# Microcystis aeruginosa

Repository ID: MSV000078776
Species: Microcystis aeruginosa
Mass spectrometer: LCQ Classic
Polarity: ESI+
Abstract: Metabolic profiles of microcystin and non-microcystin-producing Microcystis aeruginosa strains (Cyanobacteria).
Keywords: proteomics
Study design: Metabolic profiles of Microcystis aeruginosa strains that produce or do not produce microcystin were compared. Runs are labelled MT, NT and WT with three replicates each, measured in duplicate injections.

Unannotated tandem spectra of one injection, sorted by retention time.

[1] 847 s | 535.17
Ion m/z  Relative
518.103  15
517.091  100
507.036  8
501.021  5
491.075  6
490.199  4
489.476  3
463.977  2
461.046  6
450.961  5
449.918  32
432.130  4
425.050  2
423.955  19
422.018  3
406.017  3
268.931  8
224.950  3

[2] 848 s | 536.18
Ion m/z  Relative
519.040  5
518.128  29
517.080  100
508.076  3
506.998  10
501.038  5
492.025  3
491.077  9
490.266  6
462.084  4
461.071  3
450.967  8
449.893  35
431.995  3
423.976  14
422.000  3
406.075  3
268.925  5

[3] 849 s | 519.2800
Ion m/z  Relative
501.977  17
501.075  100
491.052  26
476.801  9
475.855  18
474.848  37
447.529  17
435.770  33
435.065  9
433.897  38
432.838  43
418.949  8
409.087  11
407.942  78
390.887  11
364.913  23
351.978  16
336.829  9

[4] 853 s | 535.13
Ion m/z  Relative
518.085  31
517.088  100
507.952  5
506.997  19
501.157  2
490.981  7
490.033  4
462.011  3
461.026  5
450.989  3
449.904  38
423.949  13
421.795  3
405.703  3
268.948  5
224.978  2

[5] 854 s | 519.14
Ion m/z  Relative
502.018  5
501.058  100
491.000  19
485.119  7
475.972  54
474.990  24
474.048  7
448.033  10
435.922  25
433.979  32
431.939  6
408.006  82
391.020  16
382.003  6
365.005  21
295.010  13
250.933  5
223.951  4

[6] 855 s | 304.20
Ion m/z  Relative
212.986  5
212.086  100
91.091  17

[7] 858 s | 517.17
Ion m/z  Relative
498.994  45
488.998  37
472.932  26
445.935  14
433.869  33
431.972  20
405.975  42
405.036  5
388.977  5
362.906  11
350.988  10
333.037  5
307.764  7
276.949  6
250.803  59
222.892  100
197.901  38
196.906  10

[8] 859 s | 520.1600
Ion m/z  Relative
502.053  27
501.068  100
491.034  33
476.950  16
476.000  61
475.061  23
448.070  9
435.988  31
435.331  12
433.966  29
409.004  16
407.971  78
390.842  14
381.887  8
364.995  15
294.919  17
250.911  9
224.936  17

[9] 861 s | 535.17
Ion m/z  Relative
518.094  32
517.143  100
506.998  10
500.781  3
491.023  6
490.125  2
473.006  2
467.001  4
451.144  3
449.859  25
424.928  4
424.074  14
406.203  3
404.841  2
268.851  4
224.987  3

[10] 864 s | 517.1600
Ion m/z  Relative
498.965  36
488.950  26
473.932  5
472.914  27
446.059  5
433.882  40
432.798  5
431.991  25
405.901  39
388.794  5
362.891  13
350.910  12
276.719  6
250.734  62
223.898  5
222.828  100
197.893  34
196.880  9

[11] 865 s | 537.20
Ion m/z  Relative
520.322  4
519.147  43
518.139  34
510.245  4
509.164  100
508.117  3
503.075  4
493.119  6
492.031  8
491.152  5
475.147  6
462.875  2
452.013  35
450.848  2
425.135  3
424.044  27
408.500  3
407.729  3

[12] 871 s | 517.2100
Ion m/z  Relative
499.117  34
491.075  12
489.127  12
472.909  22
471.952  13
449.417  10
445.904  9
434.021  22
433.314  12
431.952  35
405.779  45
402.108  15
397.006  9
386.091  9
309.934  9
222.774  100
197.913  9
166.948  11

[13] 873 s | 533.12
Ion m/z  Relative
516.084  7
515.057  55
504.979  11
489.952  3
488.955  31
487.914  8
447.902  12
421.989  8
419.915  7
353.807  4
349.906  4
336.991  12
292.841  16
265.954  2
264.911  100
197.919  27
196.946  41
179.996  3

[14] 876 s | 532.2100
Ion m/z  Relative
514.978  62
504.802  8
496.937  4
488.839  40
487.859  4
471.094  5
447.938  12
421.949  11
402.062  4
352.926  10
336.864  18
320.076  4
292.771  21
292.133  4
264.910  100
261.113  4
197.882  31
196.870  41

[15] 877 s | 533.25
Ion m/z  Relative
516.032  19
514.978  48
505.047  9
490.137  13
489.040  39
487.867  11
449.911  5
447.843  12
421.940  13
419.916  7
353.986  6
337.021  9
292.832  19
265.978  13
264.888  100
264.262  5
197.836  34
196.929  51

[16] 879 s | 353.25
Ion m/z  Relative
335.026  11
279.285  2
260.941  100
243.140  38
233.174  6
163.018  6
145.162  3
124.877  3
106.925  2

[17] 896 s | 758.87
Ion m/z  Relative
740.255  14
726.780  5
690.792  37
643.742  9
623.154  100
622.042  7
606.810  6
548.786  4
428.845  29
368.396  14
321.199  13

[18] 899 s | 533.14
Ion m/z  Relative
515.946  19
515.036  47
505.229  9
490.040  10
488.923  31
486.965  4
465.032  4
461.971  3
449.651  5
421.953  17
419.749  7
350.035  3
331.953  5
292.723  7
264.831  100
208.975  4
197.873  43
196.926  46

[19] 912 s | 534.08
Ion m/z  Relative
517.121  100
515.420  7
506.820  16
505.035  3
501.325  4
490.934  10
477.761  10
449.915  18
424.018  21
403.888  6
389.743  4
352.951  4
291.873  4
268.763  5
225.056  6
221.116  4
209.267  6
197.866  7

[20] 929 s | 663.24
Ion m/z  Relative
645.213  4
617.321  3
593.080  2
592.003  100
548.985  2
548.066  34
502.174  2

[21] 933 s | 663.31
Ion m/z  Relative
645.762  2
592.991  29
591.963  100
591.278  3
573.950  6
548.959  9
548.105  45
501.706  3
476.988  2
461.023  2

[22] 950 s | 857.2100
Ion m/z  Relative
839.062  17
799.400  44
789.109  16
777.307  29
752.169  31
745.072  28
744.107  100
721.423  14
719.998  19
701.211  60
700.109  16
651.951  20
629.954  6
595.591  13
524.995  15
491.470  38
446.097  14

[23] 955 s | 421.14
Ion m/z  Relative
361.846  3
360.950  22
359.830  4
359.207  4
356.058  2
352.725  7
320.958  100
320.238  5
278.799  2
146.840  7

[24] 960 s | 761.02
Ion m/z  Relative
716.909  4
715.084  9
692.933  18
625.066  100
604.095  14
594.012  5
556.466  3
543.853  5
528.113  9
504.863  3
429.703  6
283.046  7

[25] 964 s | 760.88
Ion m/z  Relative
715.293  2
714.578  5
692.812  10
625.189  100
606.766  7
569.440  4
383.740  7
298.371  11

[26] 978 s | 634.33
Ion m/z  Relative
617.115  100
566.112  5
528.761  9
498.714  11
498.070  8
491.052  29
473.143  8
381.802  8
366.958  7
232.889  12

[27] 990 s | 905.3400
Ion m/z  Relative
887.129  8
878.583  9
814.058  15
813.049  100
758.974  26
757.989  28
748.823  13
714.931  10
714.131  33
677.735  6
671.193  7
669.891  8
638.787  12
637.893  7
628.219  8
626.525  12
611.719  20
581.835  10

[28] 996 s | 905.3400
Ion m/z  Relative
888.097  21
837.153  16
822.025  28
820.876  22
814.385  100
813.272  21
768.244  68
714.175  20
656.892  29
638.700  39
633.143  41
593.173  22
570.078  85
525.868  16
510.903  41
496.795  16
455.096  54
429.267  34

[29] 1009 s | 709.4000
Ion m/z  Relative
650.236  7
646.402  5
637.147  6
609.104  13
596.975  8
595.923  100
586.059  7
553.073  100
552.050  74
518.851  5
518.175  12
515.052  10
500.107  5
496.814  7
474.216  14
461.848  4
446.513  6

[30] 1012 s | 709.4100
Ion m/z  Relative
650.459  7
640.440  17
626.250  9
613.010  15
597.020  45
596.006  100
588.112  6
587.041  9
586.175  9
578.883  8
572.900  6
559.939  8
553.089  23
552.107  45
534.110  11
518.982  13
474.016  10
423.178  8
